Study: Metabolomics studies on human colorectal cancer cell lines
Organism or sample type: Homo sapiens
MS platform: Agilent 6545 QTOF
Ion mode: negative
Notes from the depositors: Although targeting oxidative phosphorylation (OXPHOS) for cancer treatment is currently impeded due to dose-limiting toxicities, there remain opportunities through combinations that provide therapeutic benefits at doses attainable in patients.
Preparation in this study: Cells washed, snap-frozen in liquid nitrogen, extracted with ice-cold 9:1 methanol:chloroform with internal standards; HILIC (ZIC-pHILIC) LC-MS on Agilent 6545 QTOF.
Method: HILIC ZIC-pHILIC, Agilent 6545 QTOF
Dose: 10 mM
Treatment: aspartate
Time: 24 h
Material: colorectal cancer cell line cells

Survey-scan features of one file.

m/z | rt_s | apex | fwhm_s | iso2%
335.046 | 1724 | 3.6e3 | 10 | -
376.857 | 1724 | 3.2e3 | 6 | -
344.062 | 1724 | 3.2e3 | 7 | -
466.868 | 1725 | 7.3e3 | 5 | -
338.992 | 1725 | 5.8e3 | 7 | -
388.913 | 1725 | 5.0e3 | 5 | -
526.066 | 1725 | 4.7e3 | 5 | -
545.106 | 1725 | 4.3e3 | 5 | -
344.999 | 1725 | 3.3e3 | 7 | -
295.001 | 1725 | 3.2e3 | 5 | -
538.958 | 1725 | 2.2e3 | 3 | -
413.823 | 1726 | 9.0e3 | 5 | -
432.884 | 1726 | 8.9e3 | 5 | -
77.970 | 1726 | 8.4e3 | 7 | -
491.855 | 1726 | 7.8e3 | 5 | -
478.839 | 1726 | 6.8e3 | 5 | -
78.968 | 1726 | 6.2e3 | 33 | -
587.852 | 1726 | 6.1e3 | 5 | -
318.907 | 1726 | 6.1e3 | 4 | -
594.776 | 1726 | 6.0e3 | 3 | -
637.785 | 1726 | 6.0e3 | 5 | -
630.799 | 1726 | 5.5e3 | 3 | -
569.836 | 1726 | 5.4e3 | 4 | -
613.837 | 1726 | 5.1e3 | 4 | -
77.981 | 1726 | 4.5e3 | 7 | -
400.862 | 1726 | 4.4e3 | 5 | -
516.798 | 1726 | 4.3e3 | 3 | -
769.795 | 1726 | 4.3e3 | 4 | -
612.788 | 1726 | 4.2e3 | 3 | -
509.872 | 1726 | 4.1e3 | 5 | -
438.878 | 1726 | 4.1e3 | 4 | -
78.977 | 1726 | 3.6e3 | 40 | -
762.796 | 1726 | 3.5e3 | 3 | -
528.873 | 1726 | 3.5e3 | 5 | -
317.890 | 1726 | 3.5e3 | 4 | -
810.842 | 1726 | 3.5e3 | 6 | -
418.873 | 1726 | 3.0e3 | 3 | -
538.805 | 1726 | 3.0e3 | 3 | -
664.782 | 1726 | 2.9e3 | 3 | -
488.959 | 1726 | 2.6e3 | 24 | -
276.878 | 1726 | 2.5e3 | 5 | -
760.765 | 1726 | 8.8e3 | 4 | -
606.855 | 1726 | 8.7e3 | 5 | 32
536.850 | 1726 | 8.6e3 | 4 | -
726.795 | 1726 | 8.6e3 | 4 | 41
681.792 | 1726 | 8.5e3 | 4 | -
95.992 | 1726 | 8.3e3 | 22 | -
770.793 | 1726 | 8.2e3 | 4 | 48
882.750 | 1726 | 8.2e3 | 4 | 50
856.753 | 1726 | 8.1e3 | 4 | 47
718.809 | 1726 | 8.0e3 | 5 | 35
796.787 | 1726 | 7.0e3 | 4 | 46
379.907 | 1726 | 6.7e3 | 7 | -
516.853 | 1726 | 6.6e3 | 4 | -
551.821 | 1726 | 6.6e3 | 5 | -
380.926 | 1726 | 6.6e3 | 8 | -
734.772 | 1726 | 6.4e3 | 4 | -
881.752 | 1726 | 6.3e3 | 3 | -
744.800 | 1726 | 6.3e3 | 5 | 54
759.770 | 1726 | 5.9e3 | 3 | -
691.819 | 1726 | 5.4e3 | 5 | -
698.803 | 1726 | 5.1e3 | 3 | -
725.798 | 1726 | 5.0e3 | 5 | -
874.764 | 1726 | 5.0e3 | 4 | -
751.788 | 1726 | 5.0e3 | 4 | -
717.808 | 1726 | 4.9e3 | 3 | -
830.763 | 1726 | 4.8e3 | 3 | -
665.826 | 1726 | 4.8e3 | 5 | -
559.806 | 1726 | 4.6e3 | 4 | -
379.931 | 1726 | 4.3e3 | 7 | -
459.830 | 1726 | 4.3e3 | 4 | -
855.757 | 1726 | 4.2e3 | 3 | -
594.827 | 1726 | 4.1e3 | 3 | -
576.822 | 1726 | 4.1e3 | 4 | -
822.780 | 1726 | 4.0e3 | 3 | -
838.746 | 1726 | 4.0e3 | 3 | -
362.895 | 1726 | 3.9e3 | 5 | -
795.789 | 1726 | 3.9e3 | 4 | -
275.880 | 1726 | 3.8e3 | 4 | -
620.827 | 1726 | 3.8e3 | 5 | -
647.820 | 1726 | 3.6e3 | 5 | -
848.770 | 1726 | 3.5e3 | 4 | -
276.929 | 1726 | 3.5e3 | 6 | -
959.728 | 1726 | 3.5e3 | 3 | -
873.764 | 1726 | 3.4e3 | 3 | -
907.746 | 1726 | 2.9e3 | 3 | -
422.860 | 1726 | 2.8e3 | 3 | -
197.957 | 1727 | 8.0e3 | 9 | -
214.914 | 1727 | 7.1e3 | 5 | -
604.811 | 1727 | 7.0e3 | 5 | -
803.774 | 1727 | 6.5e3 | 5 | -
543.847 | 1727 | 5.9e3 | 5 | -
561.855 | 1727 | 4.7e3 | 5 | -
960.726 | 1727 | 4.4e3 | 3 | -
448.849 | 1727 | 4.3e3 | 3 | -
603.814 | 1727 | 4.2e3 | 5 | -
908.743 | 1727 | 3.9e3 | 4 | -
197.975 | 1727 | 3.5e3 | 9 | -
199.954 | 1727 | 3.4e3 | 10 | -
743.798 | 1727 | 3.3e3 | 3 | -
543.874 | 1727 | 3.3e3 | 4 | -
605.850 | 1727 | 2.9e3 | 4 | -
837.749 | 1727 | 2.7e3 | 3 | -
200.953 | 1727 | 2.5e3 | 13 | -
100.934 | 1728 | 9.2e3 | 6 | -
234.939 | 1728 | 8.1e3 | 5 | -
132.923 | 1728 | 7.6e3 | 5 | -
302.928 | 1728 | 7.0e3 | 11 | -
178.911 | 1728 | 5.3e3 | 7 | -
214.931 | 1728 | 4.3e3 | 5 | -
210.900 | 1728 | 4.0e3 | 7 | -
100.946 | 1728 | 3.9e3 | 8 | -
132.937 | 1728 | 3.8e3 | 5 | -
288.877 | 1728 | 3.8e3 | 3 | -
301.930 | 1728 | 3.1e3 | 25 | -
178.927 | 1728 | 3.0e3 | 5 | -
115.934 | 1728 | 7.1e3 | 5 | -
137.955 | 1728 | 6.2e3 | 20 | -
251.049 | 1728 | 5.1e3 | 51 | -
86.012 | 1728 | 2.7e3 | 19 | -
251.030 | 1729 | 8.0e3 | 53 | -
541.474 | 1729 | 3.5e3 | 16 | -
302.948 | 1729 | 3.4e3 | 12 | -
248.078 | 1729 | 3.1e3 | 7 | -
331.000 | 1729 | 2.8e3 | 12 | -
1047.902 | 1730 | 9.3e3 | 19 | -
241.964 | 1730 | 5.2e3 | 20 | -
242.979 | 1730 | 4.8e3 | 31 | -
241.982 | 1730 | 2.7e3 | 5 | -
250.975 | 1732 | 3.2e3 | 5 | -
254.002 | 1732 | 2.7e3 | 3 | -
260.922 | 1732 | 2.2e3 | 5 | -
189.034 | 1733 | 3.6e3 | 14 | -
426.581 | 1734 | 2.3e3 | 4 | -
440.894 | 1734 | 7.7e3 | 6 | -
343.057 | 1734 | 3.6e3 | 47 | -
265.151 | 1734 | 3.0e3 | 8 | -
184.938 | 1734 | 2.9e3 | 14 | -
268.994 | 1734 | 2.5e3 | 7 | -
408.902 | 1735 | 3.1e3 | 6 | -
257.925 | 1736 | 4.7e3 | 32 | -
344.999 | 1736 | 3.5e3 | 9 | -
276.044 | 1737 | 4.8e3 | 21 | -
398.064 | 1737 | 2.8e3 | 95 | -
499.952 | 1737 | 2.3e3 | 17 | -
224.020 | 1737 | 2.1e3 | 20 | -
247.453 | 1738 | 6.3e3 | 5 | -
394.997 | 1738 | 4.6e3 | 23 | -
250.978 | 1738 | 4.5e3 | 16 | -
444.994 | 1738 | 3.8e3 | 9 | -
253.529 | 1738 | 2.6e3 | 9 | -
166.070 | 1738 | 2.4e3 | 37 | -
538.956 | 1738 | 2.3e3 | 11 | -
1171.975 | 1738 | 2.0e3 | 17 | -
247.459 | 1738 | 6.5e3 | 12 | -
471.116 | 1738 | 2.7e3 | 20 | -
380.998 | 1738 | 2.3e3 | 27 | -
293.197 | 1738 | 2.3e3 | 8 | -
327.180 | 1738 | 2.0e3 | 10 | -
109.955 | 1738 | 1.9e3 | 13 | -
79.958 | 1739 | 4.5e3 | 61 | -
109.942 | 1739 | 3.6e3 | 20 | -
291.159 | 1739 | 2.4e3 | 7 | -
345.043 | 1739 | 2.1e3 | 8 | -
485.132 | 1740 | 7.9e3 | 39 | -
604.014 | 1740 | 7.4e3 | 20 | -
111.000 | 1740 | 5.7e3 | 101 | -
604.042 | 1740 | 4.1e3 | 8 | -
274.883 | 1740 | 3.6e3 | 7 | -
259.920 | 1740 | 3.3e3 | 7 | -
312.192 | 1740 | 2.8e3 | 29 | -
327.184 | 1740 | 2.5e3 | 11 | -
298.156 | 1740 | 2.5e3 | 12 | -
265.167 | 1740 | 2.5e3 | 25 | -
199.954 | 1740 | 2.2e3 | 6 | -
313.169 | 1740 | 2.1e3 | 10 | -
514.164 | 1740 | 2.0e3 | 9 | -
499.148 | 1740 | 7.4e3 | 40 | 26
162.956 | 1740 | 3.5e3 | 16 | -
259.921 | 1740 | 2.7e3 | 51 | -
183.028 | 1740 | 2.3e3 | 11 | -
326.187 | 1741 | 6.3e3 | 44 | -
332.902 | 1741 | 4.0e3 | 11 | -
355.078 | 1741 | 3.3e3 | 34 | -
253.527 | 1741 | 2.6e3 | 13 | -
513.189 | 1741 | 2.5e3 | 15 | -
561.862 | 1741 | 2.2e3 | 18 | -
79.969 | 1741 | 2.2e3 | 32 | -
513.163 | 1742 | 4.9e3 | 39 | -
332.924 | 1742 | 2.4e3 | 6 | -
563.855 | 1742 | 2.0e3 | 7 | -
339.220 | 1742 | 8.9e3 | 50 | -
100.946 | 1742 | 2.3e3 | 8 | -
535.073 | 1742 | 2.1e3 | 7 | -
241.983 | 1742 | 2.1e3 | 11 | -
571.024 | 1742 | 2.0e3 | 13 | -
335.036 | 1743 | 3.8e3 | 28 | -
254.020 | 1743 | 3.1e3 | 9 | -
335.058 | 1743 | 2.6e3 | 21 | -
208.042 | 1744 | 5.8e3 | 89 | -
345.044 | 1744 | 2.1e3 | 7 | -
604.139 | 1746 | 2.4e3 | 11 | -
239.158 | 1748 | 2.7e3 | 33 | -
121.043 | 1749 | 3.1e3 | 101 | -
86.011 | 1749 | 2.6e3 | 3 | -
240.013 | 1751 | 2.6e3 | 42 | -
254.041 | 1751 | 1.9e3 | 7 | -
397.083 | 1752 | 4.3e3 | 11 | -
254.017 | 1752 | 3.0e3 | 8 | -
209.028 | 1752 | 2.7e3 | 28 | -
209.009 | 1752 | 2.6e3 | 42 | -
617.102 | 1752 | 2.0e3 | 5 | -
451.077 | 1753 | 4.3e3 | 64 | -
328.924 | 1753 | 6.2e3 | 93 | -
326.051 | 1753 | 2.8e3 | 44 | -
191.019 | 1753 | 2.4e3 | 5 | -
391.114 | 1753 | 2.0e3 | 13 | -
605.112 | 1754 | 2.2e3 | 13 | -
344.998 | 1755 | 3.0e3 | 9 | -
535.074 | 1755 | 1.9e3 | 5 | -
191.017 | 1755 | 3.3e3 | 49 | -
373.104 | 1755 | 2.1e3 | 10 | -
257.928 | 1756 | 3.1e3 | 8 | -
329.113 | 1756 | 2.3e3 | 14 | -
469.943 | 1756 | 2.3e3 | 32 | -
254.001 | 1757 | 2.9e3 | 23 | -
331.000 | 1757 | 4.0e3 | 22 | -
517.065 | 1757 | 2.1e3 | 6 | -
358.879 | 1757 | 2.1e3 | 24 | -
269.012 | 1758 | 2.4e3 | 47 | -
250.994 | 1759 | 2.8e3 | 13 | -
418.098 | 1759 | 4.9e3 | 13 | -
617.163 | 1759 | 2.2e3 | 14 | -
854.165 | 1759 | 2.2e3 | 39 | -
379.931 | 1759 | 2.2e3 | 20 | -
430.995 | 1759 | 2.0e3 | 5 | -
338.993 | 1759 | 2.0e3 | 11 | -
166.054 | 1760 | 4.9e3 | 133 | -
444.994 | 1760 | 4.6e3 | 9 | -
474.839 | 1760 | 4.5e3 | 7 | -
189.032 | 1760 | 4.1e3 | 32 | -
232.942 | 1760 | 3.9e3 | 12 | -
224.020 | 1760 | 2.7e3 | 29 | -
474.866 | 1760 | 2.3e3 | 5 | -
669.108 | 1760 | 2.2e3 | 43 | -
451.101 | 1760 | 2.2e3 | 20 | -
484.903 | 1761 | 3.2e3 | 13 | -
116.929 | 1761 | 2.5e3 | 53 | -
439.896 | 1761 | 2.5e3 | 14 | -
223.188 | 1761 | 2.3e3 | 11 | -
486.876 | 1761 | 2.0e3 | 7 | -
534.579 | 1761 | 2.6e3 | 18 | -
293.196 | 1761 | 2.3e3 | 6 | -
298.154 | 1761 | 2.0e3 | 9 | -
358.879 | 1762 | 2.8e3 | 17 | -
634.099 | 1762 | 2.6e3 | 3 | -
288.995 | 1762 | 2.3e3 | 12 | -
513.189 | 1762 | 2.0e3 | 10 | -
347.124 | 1763 | 3.1e3 | 49 | -
472.967 | 1763 | 2.7e3 | 7 | -
380.999 | 1763 | 2.2e3 | 5 | -
408.899 | 1763 | 2.1e3 | 14 | -
440.893 | 1763 | 5.1e3 | 14 | -
335.041 | 1763 | 4.0e3 | 10 | -
312.191 | 1763 | 2.9e3 | 18 | -
163.051 | 1763 | 2.4e3 | 11 | -
525.571 | 1763 | 2.1e3 | 19 | -
131.007 | 1763 | 2.1e3 | 20 | -
340.223 | 1763 | 2.0e3 | 7 | -
128.035 | 1763 | 1.9e3 | 7 | -
297.173 | 1764 | 5.1e3 | 50 | -
326.208 | 1764 | 3.1e3 | 90 | -
294.133 | 1764 | 2.3e3 | 10 | -
517.065 | 1764 | 2.1e3 | 5 | -
621.820 | 1764 | 2.1e3 | 7 | -
265.148 | 1765 | 5.5e3 | 20 | -
254.021 | 1765 | 4.0e3 | 3 | -
426.076 | 1765 | 3.4e3 | 14 | -
265.167 | 1765 | 2.5e3 | 9 | -
318.888 | 1765 | 2.3e3 | 5 | -
257.943 | 1765 | 2.3e3 | 12 | -
519.849 | 1765 | 2.3e3 | 11 | -
173.957 | 1765 | 2.3e3 | 14 | -
535.075 | 1765 | 2.0e3 | 8 | -
475.842 | 1765 | 2.0e3 | 4 | -
406.924 | 1765 | 5.5e3 | 8 | -
414.876 | 1765 | 4.6e3 | 18 | -
310.906 | 1765 | 3.9e3 | 14 | -
135.961 | 1765 | 3.7e3 | 13 | -
398.865 | 1765 | 3.0e3 | 11 | -
78.968 | 1765 | 2.8e3 | 12 | -
253.527 | 1765 | 2.6e3 | 7 | -
471.117 | 1765 | 2.6e3 | 22 | -
174.954 | 1765 | 2.3e3 | 6 | -
578.813 | 1765 | 2.2e3 | 6 | -
325.045 | 1765 | 2.1e3 | 5 | -
520.845 | 1765 | 2.0e3 | 5 | -
617.104 | 1766 | 2.3e3 | 9 | -
543.847 | 1766 | 2.2e3 | 17 | -
543.585 | 1766 | 2.1e3 | 14 | -
540.830 | 1766 | 2.0e3 | 26 | -
630.014 | 1766 | 2.0e3 | 51 | -
362.894 | 1766 | 2.0e3 | 10 | -
139.999 | 1766 | 1.9e3 | 29 | -
135.945 | 1767 | 7.4e3 | 14 | -
121.029 | 1767 | 5.3e3 | 104 | -
494.994 | 1767 | 5.2e3 | 7 | -
472.944 | 1767 | 3.7e3 | 26 | -
484.902 | 1767 | 3.2e3 | 4 | -
608.097 | 1767 | 3.0e3 | 7 | -
391.115 | 1767 | 2.2e3 | 9 | -
441.896 | 1767 | 2.1e3 | 4 | -
302.949 | 1767 | 2.1e3 | 9 | -
381.905 | 1767 | 2.0e3 | 5 | -
257.927 | 1767 | 3.8e3 | 5 | -
340.202 | 1767 | 3.6e3 | 57 | -
376.030 | 1767 | 3.1e3 | 77 | -
416.110 | 1767 | 2.8e3 | 16 | -
380.927 | 1767 | 2.8e3 | 3 | -
486.134 | 1767 | 2.3e3 | 13 | -
594.988 | 1769 | 2.3e3 | 5 | -
836.155 | 1769 | 2.2e3 | 35 | -
250.976 | 1769 | 5.0e3 | 72 | -
472.119 | 1771 | 2.1e3 | 41 | -
293.197 | 1772 | 2.0e3 | 7 | -
787.182 | 1773 | 5.8e3 | 85 | -
257.925 | 1773 | 2.6e3 | 18 | -
254.015 | 1775 | 2.6e3 | 9 | -
342.046 | 1776 | 2.3e3 | 18 | -
344.999 | 1776 | 4.5e3 | 20 | -
540.831 | 1776 | 2.0e3 | 6 | -
298.913 | 1778 | 2.3e3 | 65 | -
239.158 | 1778 | 2.1e3 | 11 | -
256.236 | 1779 | 2.2e3 | 20 | -
265.166 | 1780 | 2.4e3 | 9 | -
281.002 | 1780 | 5.6e3 | 32 | -
394.997 | 1781 | 7.1e3 | 5 | -
308.151 | 1781 | 2.1e3 | 11 | -
95.993 | 1781 | 1.9e3 | 6 | -
265.151 | 1782 | 4.0e3 | 25 | -
326.051 | 1782 | 2.7e3 | 17 | -
744.953 | 1784 | 4.8e3 | 121 | -
1171.978 | 1784 | 2.2e3 | 112 | -
480.995 | 1784 | 2.1e3 | 11 | -
616.060 | 1784 | 2.7e3 | 7 | -
530.967 | 1784 | 2.0e3 | 16 | -
379.908 | 1784 | 1.9e3 | 9 | -
606.853 | 1785 | 2.0e3 | 14 | -
111.013 | 1786 | 3.2e3 | 92 | -
294.134 | 1786 | 3.1e3 | 55 | -
380.999 | 1786 | 3.9e3 | 21 | -
343.056 | 1787 | 2.2e3 | 20 | -
268.993 | 1788 | 3.8e3 | 123 | -
269.013 | 1788 | 2.8e3 | 12 | -
166.070 | 1788 | 2.2e3 | 41 | -
451.101 | 1788 | 2.1e3 | 8 | -
617.103 | 1788 | 2.0e3 | 17 | -
223.188 | 1788 | 2.0e3 | 9 | -
594.962 | 1789 | 6.7e3 | 116 | -
594.988 | 1789 | 3.3e3 | 15 | -
416.112 | 1789 | 2.9e3 | 17 | -
189.032 | 1790 | 3.2e3 | 17 | -
139.999 | 1790 | 2.4e3 | 6 | -
268.009 | 1791 | 6.6e3 | 122 | -
527.068 | 1791 | 2.9e3 | 8 | -
254.020 | 1791 | 2.6e3 | 12 | -
335.036 | 1791 | 2.5e3 | 9 | -
338.993 | 1791 | 2.4e3 | 24 | -
438.990 | 1791 | 2.4e3 | 17 | -
90.010 | 1792 | 8.7e3 | 122 | -
257.928 | 1792 | 2.2e3 | 3 | -
373.104 | 1793 | 2.5e3 | 39 | -
96.960 | 1794 | 2.1e3 | 9 | -
418.099 | 1794 | 6.4e3 | 6 | -
295.003 | 1794 | 2.2e3 | 16 | -
242.980 | 1794 | 2.0e3 | 19 | -
265.148 | 1796 | 3.5e3 | 18 | -
498.979 | 1797 | 7.3e3 | 7 | -
380.999 | 1797 | 3.8e3 | 15 | -
616.091 | 1798 | 2.0e3 | 16 | -
254.001 | 1799 | 2.3e3 | 13 | -
209.008 | 1799 | 2.1e3 | 11 | -
488.987 | 1799 | 2.1e3 | 4 | -
391.117 | 1799 | 2.0e3 | 7 | -
635.083 | 1799 | 1.9e3 | 5 | -
238.128 | 1799 | 2.0e3 | 13 | -
480.994 | 1800 | 2.1e3 | 11 | -
267.180 | 1800 | 1.9e3 | 13 | -
90.021 | 1801 | 4.5e3 | 109 | -
172.987 | 1801 | 2.4e3 | 11 | -
225.004 | 1801 | 2.0e3 | 5 | -
527.068 | 1802 | 2.8e3 | 9 | -
635.073 | 1802 | 2.4e3 | 28 | -
451.103 | 1803 | 2.0e3 | 5 | -
335.040 | 1803 | 2.1e3 | 9 | -
265.167 | 1803 | 2.0e3 | 11 | -
139.999 | 1804 | 2.0e3 | 9 | -
484.904 | 1804 | 2.0e3 | 7 | -
93.034 | 1805 | 2.0e3 | 11 | -
604.114 | 1805 | 5.7e3 | 89 | -
